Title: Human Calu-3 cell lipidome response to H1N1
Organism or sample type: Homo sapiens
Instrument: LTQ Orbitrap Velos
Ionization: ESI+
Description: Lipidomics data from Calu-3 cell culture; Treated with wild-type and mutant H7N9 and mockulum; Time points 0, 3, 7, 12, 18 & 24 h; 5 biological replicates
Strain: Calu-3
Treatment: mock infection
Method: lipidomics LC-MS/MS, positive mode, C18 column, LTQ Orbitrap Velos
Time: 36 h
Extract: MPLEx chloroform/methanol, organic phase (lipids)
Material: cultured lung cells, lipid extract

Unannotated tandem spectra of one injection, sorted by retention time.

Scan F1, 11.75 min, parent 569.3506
531.2351:100 513.2245:89 511.2854:74 475.1725:51 457.1627:30 510.2822:12 545.2847:7 527.2781:7 514.2244:7 563.2966:5 393.0891:5 532.2382:5 405.3142:5 375.1592:4

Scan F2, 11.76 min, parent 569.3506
513.2261:100 514.2398:13 457.2472:6 509.3047:5 527.3643:4 552.2900:3

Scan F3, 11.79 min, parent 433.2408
98.9843:100 210.9499:19 208.9531:15 377.1784:14 321.1151:5 376.1752:5 377.0905:4

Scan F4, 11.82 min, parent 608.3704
553.2928:100 551.2124:55 549.2047:50 548.2831:38 552.5390:35 550.2810:33 591.3377:31 590.6907:23 592.0469:17 565.1697:10 593.1912:9 567.3291:8 507.3467:8 606.2820:6

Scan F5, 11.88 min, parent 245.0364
226.2352:100 182.1031:79 241.7566:26

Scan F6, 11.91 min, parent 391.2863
335.1281:100 373.3086:24 382.3131:13 313.1407:11 167.1809:10 297.1182:10 189.1782:9 279.2969:9 359.1588:6 180.9458:5 161.0352:4 347.1165:4 284.8819:4 109.0575:4

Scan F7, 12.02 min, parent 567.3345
509.2861:100 550.2041:15 549.1711:7 512.2901:4 510.1473:3

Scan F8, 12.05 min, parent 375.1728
319.1092:100 375.1718:55 263.0467:48

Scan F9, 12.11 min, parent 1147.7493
1112.7750:100 1127.6433:93 1114.2300:85 1134.3834:81 1132.1603:76 1052.5466:75 1038.0972:69 812.2296:57 559.2893:52 1116.2318:51 1146.1449:48 661.3759:48 1045.2328:45 1099.3879:44

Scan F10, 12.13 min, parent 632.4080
572.2496:100 614.1879:53 550.2950:19 573.3344:17 298.3467:14 545.2593:13 547.2849:11 390.2907:11 341.2100:10 589.2814:10 532.3148:10 426.1204:9 293.1477:9 549.1596:8

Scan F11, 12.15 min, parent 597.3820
541.2925:100 313.2902:71 579.2885:30 575.8273:24 581.4894:23 542.2233:20 524.5040:16 543.4653:15 369.1551:15 499.2576:12 399.3618:12 485.2634:12 554.2794:11 580.2459:11

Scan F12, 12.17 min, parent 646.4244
466.3040:100 631.2899:65 282.8862:53 590.3571:49 517.1443:49 605.2459:38 586.1586:35 574.9506:32 626.9328:26 364.0701:26 628.3420:26 550.4568:25 547.3419:25 283.8124:23

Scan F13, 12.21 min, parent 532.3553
376.1755:100 432.2378:99 375.1720:50 488.3008:37 431.2341:27 195.0028:4 320.1112:4 487.2982:3

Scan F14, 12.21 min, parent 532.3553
488.2982:100 432.2080:20 487.3318:10 431.2036:5

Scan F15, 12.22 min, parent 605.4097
547.3124:100 265.2056:69 587.3847:39 267.2774:36 562.2502:32 549.1981:21 363.3944:20 546.2471:19 247.2571:18 531.6326:18 545.2780:18 249.1264:16 271.3142:13 321.3309:13

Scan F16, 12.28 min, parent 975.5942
488.2932:100 489.2621:69 487.2662:66 376.1150:58 432.1923:53 375.1120:53 431.2711:36 433.1790:18 377.1270:16 319.0252:10 320.0073:10 263.0192:7

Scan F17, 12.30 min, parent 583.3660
583.3701:100 525.3828:66 565.3760:56 527.2309:15 499.8648:12 523.1373:10 548.3304:9 566.4822:9 400.3708:7 341.2101:6 526.0934:6 487.3369:6 522.2085:5 530.3464:5

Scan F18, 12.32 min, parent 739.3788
721.3043:100 641.4925:63 683.5175:35 695.3254:32 679.2725:31 633.1838:30 531.2587:29 539.3862:27 584.4769:23 676.2778:23 722.7612:22 682.7976:21 659.4319:20 549.0469:20

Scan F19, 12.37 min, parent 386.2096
369.1509:100 313.1727:37 368.3027:5 297.2044:4

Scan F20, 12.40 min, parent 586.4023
569.3830:100 526.2571:83 487.3133:58 545.2221:41 525.2540:37 568.2573:29 527.3265:21 528.4208:12 488.3141:11 530.3824:11 544.2554:10 570.2895:10 577.8525:10 543.0117:9

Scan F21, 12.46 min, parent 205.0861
135.1170:100 203.0845:91 121.1012:80 103.0063:70 109.1009:61 155.9085:56 95.8901:54

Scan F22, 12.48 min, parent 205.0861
148.9989:100 145.0552:40 187.1133:22 163.9691:22 203.1114:19 200.0963:18 177.1297:16 188.0410:15 135.1271:15 163.0424:14 202.1219:11 129.0548:8 146.9946:7 107.0965:5

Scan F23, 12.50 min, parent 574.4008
556.3136:100 487.2505:87 389.2308:75 557.2778:47 514.3753:20 529.3318:18 427.2440:17 516.2651:16 530.3945:14 431.3027:13 347.1262:9 513.0306:8 499.1594:8 482.0936:8

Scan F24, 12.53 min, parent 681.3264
194.9457:100 664.4013:73 621.2017:69 663.5291:66 672.0789:31 639.2350:25 342.2242:23 637.3056:22 547.4172:21 511.2476:20 571.1727:19 666.6998:18 649.1498:17 662.7322:14

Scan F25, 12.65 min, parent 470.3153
452.2986:100 184.0554:12 186.0808:8 104.0705:8 184.9553:5 453.4472:4 450.3917:3

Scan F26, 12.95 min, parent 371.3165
353.3194:100 329.1309:36 272.9290:34 355.2701:33 362.9048:22 307.2955:21 195.0972:20 350.9955:20 299.1995:20 148.0690:20 340.9295:17 330.0335:16 269.2339:14 89.0051:13

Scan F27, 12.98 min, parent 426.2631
408.2985:100 404.1202:81 417.1600:70 342.2489:48 321.2905:46 285.7691:45 313.1420:39 291.1611:38 329.0366:37 305.9598:31 379.0880:29 363.9746:20 111.0636:14 236.1498:13

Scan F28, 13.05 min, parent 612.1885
357.0671:100 355.0697:65 279.1143:39 221.0840:33 356.0704:32 539.1005:23 285.0097:21 223.0515:20 149.0446:19 595.1613:18 287.0070:18 299.0619:15 402.9823:13 556.0920:13

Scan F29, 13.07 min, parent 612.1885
556.1639:100 357.1979:64 595.3709:45 355.1420:41 594.2115:38 597.1855:21 506.8650:20 453.9612:20 552.2490:15 281.0712:14 473.9787:12 492.1904:12 268.7545:12 537.3341:10

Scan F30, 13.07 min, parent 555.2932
463.2198:100 198.9740:79 155.0103:31 422.9960:12 313.2739:9 98.9846:7 367.3971:6 322.9647:6 193.0750:6 299.9006:6 481.2208:6 397.8235:5 263.0190:5 127.9353:5

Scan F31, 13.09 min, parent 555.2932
537.2656:100 313.2513:24 463.2222:10

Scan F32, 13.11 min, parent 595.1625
415.2162:100 539.0646:81 565.1643:54 335.0998:27 577.2776:19 483.0695:15 389.0287:11 509.1758:10 271.2367:10 282.9498:10 566.1593:9 279.1116:9 264.9244:5 540.1332:4

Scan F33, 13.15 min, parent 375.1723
263.0466:100 319.1092:90 375.1718:21

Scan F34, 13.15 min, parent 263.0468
245.1637:100 135.1584:11 147.1510:9 163.1019:8 121.1145:7 203.0269:5 109.1275:5 226.1509:5 204.9989:4 236.2483:4 151.1698:4 175.1878:3

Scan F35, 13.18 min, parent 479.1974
423.1100:100 447.1479:17 339.1157:8 369.1691:5 367.0675:4

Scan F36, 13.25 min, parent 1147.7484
1130.0078:100 1125.8167:48 1116.8018:48 1139.7739:46 1103.5465:45 785.5280:40 1068.1394:34 1143.1512:32 1101.0823:32 1127.2371:30 1123.4579:29 1087.3890:28 1092.4159:27 1146.0569:25

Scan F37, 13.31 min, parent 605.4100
547.3343:100 265.2965:26 546.2880:13 531.5553:11 587.3561:9 545.3046:8 267.3098:8 509.4146:7 363.3905:4 317.1901:4 247.3096:4 321.2698:4 549.2717:3 249.2855:3

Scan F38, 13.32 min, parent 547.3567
529.2706:100 530.3752:99 442.2637:47 460.2014:36 487.3342:23 207.9353:21 517.2848:19 502.9829:15 505.0096:11 400.3623:10 488.5072:9 489.2943:9 441.2878:7 449.3251:7

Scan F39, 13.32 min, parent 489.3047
377.1780:100 376.1755:60 433.2402:18 320.1124:14 321.1149:12 375.1707:11 432.2371:5 319.1080:4

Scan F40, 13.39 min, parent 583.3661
473.2815:100 565.3035:88 525.3317:77 523.2491:59 524.2938:39 521.0541:32 539.5679:28 528.2815:22 527.2269:22 522.1926:22 549.1973:20 530.5399:19 255.2082:17 481.3928:17

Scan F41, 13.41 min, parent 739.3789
721.2917:100 679.3765:71 684.7892:38 697.2977:37 695.1198:36 717.3040:32 636.3290:30 683.4113:29 434.7845:28 703.1573:28 588.3234:28 663.5079:27 646.2169:26 722.2095:24

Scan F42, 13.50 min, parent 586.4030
526.3270:100 487.3427:59 569.4067:59 528.2773:32 488.4077:26 568.4353:20 527.2937:17 545.3678:17 525.3937:16 431.2896:9 531.1647:9 530.2787:7 489.3950:7 577.5740:7

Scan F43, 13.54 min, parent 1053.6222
997.4930:100 1021.8221:19 1043.3486:16 941.3925:16 585.3286:15 925.5524:13 583.2568:13 981.5764:13 808.8431:12 802.5225:11 923.4310:11 995.5746:9 998.2581:8 968.4264:8

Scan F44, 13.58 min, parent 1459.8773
1260.5986:100 1439.9631:40 1164.4822:16 1114.8123:14 897.0321:12 994.9683:10 652.7820:10 1308.3506:9 700.6052:9 1262.4523:8 724.8601:8 1175.4075:7 861.1176:7 1409.8141:6

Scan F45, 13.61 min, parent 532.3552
375.1718:100 431.2341:84 487.2968:30 532.3545:5 319.1103:4

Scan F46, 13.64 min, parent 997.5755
510.2819:100 509.2787:58 511.2844:56 997.5655:13 959.5055:8 941.5002:8 375.1573:5 903.4305:3

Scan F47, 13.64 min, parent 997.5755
941.5167:100 940.5537:66 510.3572:41 942.6040:29 509.3402:23 511.3181:20 885.3971:8 943.3729:5 884.5477:4 979.7106:4

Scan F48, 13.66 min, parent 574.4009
487.3279:100 556.3591:66 389.2778:47 427.3967:23 557.1945:17 445.3165:14 469.3464:11 292.3585:10 402.3465:10 518.3557:8 566.0126:8 547.2314:8 431.3558:7 539.3880:7

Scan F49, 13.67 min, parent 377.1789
321.1154:100 377.1782:78 265.0525:33 320.1126:32 264.0502:25 263.0469:7

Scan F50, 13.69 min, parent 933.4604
375.1715:100 391.1068:90 447.1693:80 335.0448:39 161.0360:38 431.2318:35 259.0125:16 179.0468:15 487.2921:10 319.1084:7 504.3171:7 376.1578:6 918.2569:5 828.5443:4

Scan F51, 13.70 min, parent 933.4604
447.2195:100 391.1014:28 487.3184:26 431.3392:16 375.1449:15

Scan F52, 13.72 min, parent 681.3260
572.2844:100 195.0146:84 657.0142:72 668.2006:72 652.4432:66 569.4439:50 378.1234:44 521.4391:41 559.8345:38 457.2790:34 640.4161:32 663.5956:28 676.2762:23 571.4666:16

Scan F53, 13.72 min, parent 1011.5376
1011.5319:100 955.4728:18 956.4749:8 531.2712:2 846.7396:2 1006.6964:2 382.4486:2 452.2240:2 169.2051:2 803.9477:2 239.1857:2 637.0244:2 150.8640:2 556.8070:2

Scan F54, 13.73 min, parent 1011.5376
1011.5305:100 955.4962:22 956.4326:7 993.4166:2 525.2480:2 900.4655:2 978.6630:1 767.4689:1 969.1522:1 532.5361:1 907.8359:1 899.4215:1 1007.0568:1 976.9135:1

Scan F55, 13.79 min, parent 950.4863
932.4204:100 888.5802:85 820.5861:82 941.2389:80 884.3263:71 774.5533:70 609.4031:67 914.4149:65 933.1604:65 789.5151:58 809.2047:57 906.3973:54 762.7393:52 503.4208:52

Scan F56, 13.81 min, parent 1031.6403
1014.5353:100 970.6862:69 1015.3931:65 1009.7943:63 1013.6390:52 928.6825:49 995.3123:49 985.1036:40 914.1635:35 692.5480:34 986.8387:31 1003.7006:29 531.4246:27 998.7906:27

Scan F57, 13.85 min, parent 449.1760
393.1126:100 449.1755:54 337.0495:46 161.0360:43 392.1099:30 162.0395:24 336.0478:23 163.0405:13 179.0467:13 180.0500:7 261.0172:6 335.0443:6 243.0174:5 181.0511:5

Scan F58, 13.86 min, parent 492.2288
391.1072:100 447.1694:76 335.0442:44 161.0361:39 259.0130:16 179.0467:12

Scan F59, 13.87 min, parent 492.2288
447.1926:100 436.4839:14 474.7365:12 250.0843:9 241.0277:7 454.9034:7 463.8694:6 431.2097:5 432.0072:5 433.8394:5 391.0711:4 437.3553:4 363.0897:4

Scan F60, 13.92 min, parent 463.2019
257.0335:100 463.2015:77 407.1019:47 111.0204:18 353.1890:16 163.0518:14 211.0727:12 147.0197:12 193.0622:11 351.0400:10 179.0464:10 117.0103:8 227.0232:8 391.0994:6

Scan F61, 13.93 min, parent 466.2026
449.1474:100 434.2899:24 388.1696:12 448.2467:12 410.2065:6 259.0062:4 256.9924:4 406.2108:3 258.1541:3

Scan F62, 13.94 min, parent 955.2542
509.0915:100 527.1016:29 493.0605:29 453.0286:7 955.2543:3

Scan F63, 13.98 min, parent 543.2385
484.2615:100 483.2650:52 525.4915:22 526.3734:16 480.4229:3

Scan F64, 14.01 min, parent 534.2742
489.3959:100 474.2790:87 447.2838:65 516.4343:57 195.0090:54 473.3557:49 517.3917:45 488.3231:41 475.2971:26 433.3496:19 525.4085:18 432.1054:16 362.3752:14 170.1011:13

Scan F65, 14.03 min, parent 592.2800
574.3229:100 146.0339:35 575.3280:28 128.0543:17 532.2415:6 487.3315:3

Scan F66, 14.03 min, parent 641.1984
195.0357:100 116.9681:24 636.6383:3 474.2621:3

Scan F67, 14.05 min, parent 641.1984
623.3542:100 585.3290:68 612.0779:65 494.0307:43 461.2412:40 538.4264:37 624.7010:34 611.1013:24 622.5875:21 416.7341:21 561.2870:21 567.1863:17 534.9409:16 423.3501:15

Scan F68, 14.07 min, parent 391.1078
334.9673:100 160.9254:18 279.0887:11 148.9790:9 240.9849:3 260.9254:3

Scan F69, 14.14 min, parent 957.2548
511.0893:100 495.0584:29 529.0995:27 510.0944:10 509.0908:7 455.0269:6 957.2560:4 528.1050:3 494.0638:3

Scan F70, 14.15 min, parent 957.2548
511.0638:100 510.0997:22 509.0892:18 495.0352:8 689.2062:5

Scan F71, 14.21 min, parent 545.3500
527.3851:100 183.9748:72 485.1420:32 526.3378:29 185.0405:13 528.2806:10 486.2274:8 487.2988:6 447.2128:6 441.2794:5 515.1433:3 489.3389:3

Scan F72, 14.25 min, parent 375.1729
319.1094:100 375.1719:54 263.0468:47

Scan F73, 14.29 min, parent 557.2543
539.3884:100 540.3209:47 497.1152:21 499.3409:18 511.4751:16 483.5586:15 527.3765:14 428.1593:14 512.1101:12 525.2784:12 495.1183:11 469.3863:10 515.2662:10 465.1872:10

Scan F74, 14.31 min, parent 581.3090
525.2573:100 563.3566:82 562.6110:43 524.5092:37 521.1372:35 564.2497:33 339.3940:31 399.2699:30 496.4854:26 550.5322:25 520.0634:23 476.3411:21 539.2471:18 398.3010:18

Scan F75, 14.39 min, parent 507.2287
420.2045:100 447.0620:89 419.3015:28 490.3609:24 498.9117:17 489.3429:11 477.2520:8 449.2907:7 479.3706:7 470.7726:6 422.0725:6 447.6786:5 155.0146:5 184.1009:4

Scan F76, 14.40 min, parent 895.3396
448.1719:100 447.1269:62 449.2261:61 392.1125:16 391.1454:13 807.5966:11 393.0869:11 835.3884:8 851.3064:7 687.6696:7 884.8516:7 877.1045:6 335.0513:6 771.6439:5

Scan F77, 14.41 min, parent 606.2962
265.3098:100 247.2905:53 588.2263:40 519.2997:30 266.2557:26 547.1902:23 267.2401:23 268.2378:21 461.2243:20 589.1304:20 532.5209:18 248.2190:18 502.3112:17 164.1927:16

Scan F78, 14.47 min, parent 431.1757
431.1723:100 375.1426:34 335.1499:18 320.9084:14 318.9530:11 271.2509:8 279.0837:3 215.0924:3 241.1433:3 243.0039:3 223.0441:2 353.2611:2 413.0954:1 208.9783:1

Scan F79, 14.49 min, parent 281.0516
281.0515:100 95.0858:2 263.2367:1 265.0200:1 109.1013:1 245.2268:1 123.1172:1 235.2418:1 97.1014:1 199.1485:1 121.1011:1 151.1480:1

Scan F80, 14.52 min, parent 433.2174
98.9844:100 210.9501:11 208.9531:9 244.9974:4 193.1013:4 147.1169:4

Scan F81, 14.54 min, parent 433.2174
320.8834:100 322.8919:66 415.1558:27 377.0964:14 318.9069:13 309.1845:10 210.8842:10 105.0090:9 321.9564:7 337.2570:6 208.8454:5 323.9718:5 279.1757:4

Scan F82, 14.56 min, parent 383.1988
351.2828:100 365.3221:55 271.2099:34 347.3578:31 181.0497:23 325.3893:21 157.0519:17 339.1299:17 227.0835:16 263.1262:15 341.1827:14 203.1723:11 342.1203:8 161.0647:7

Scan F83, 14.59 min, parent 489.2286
433.2689:100 471.2881:26 432.3057:22 377.2262:16 472.3488:15 431.3440:9 481.1900:9 445.2640:8 470.5302:6 353.2762:6 422.4865:6 446.2028:6 467.0444:5 392.3147:5

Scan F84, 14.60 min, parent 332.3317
332.3341:100 212.2233:58 119.0719:30 290.1945:4 214.2222:3

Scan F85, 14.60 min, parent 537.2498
299.0611:100 300.0619:94 282.0517:81 149.0447:78 281.0512:77 416.0369:71 345.9771:22 360.0289:21 150.0440:21 415.0362:19 221.0845:17 167.0549:15 342.0170:13 359.0258:11

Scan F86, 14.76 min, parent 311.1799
206.9970:100 233.0677:72 293.2495:32 181.0972:25 219.0222:14 265.2249:10 167.0964:9 205.0718:8 105.1275:7 252.0734:7 275.2349:7 279.2368:6 193.0533:6 117.0567:6

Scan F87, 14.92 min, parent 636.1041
618.4926:100 617.3571:4

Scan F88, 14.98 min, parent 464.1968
455.3232:100 408.1090:70 446.4812:58 447.2351:57 409.1117:43 405.2577:34 257.0334:27 270.2574:26 433.3058:25 257.9867:21 403.9791:18 407.1836:15 387.1971:13 195.0266:9

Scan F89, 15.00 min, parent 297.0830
281.0587:100 279.2139:77 219.1598:53 261.2742:9 205.0727:9 193.0940:6 181.1546:5 280.1733:4 167.0838:4 237.2198:4 255.1743:3

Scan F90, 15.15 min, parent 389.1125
371.2521:100 333.1721:69 353.3035:67 295.1429:48 367.1296:41 299.3531:35 247.1052:34 370.1982:30 361.3254:29 291.1113:28 329.1851:28 334.1134:27 269.1837:27 241.0483:25

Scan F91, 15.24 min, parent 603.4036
545.3727:100 543.3732:14 585.3621:8 542.3217:3 586.3613:3
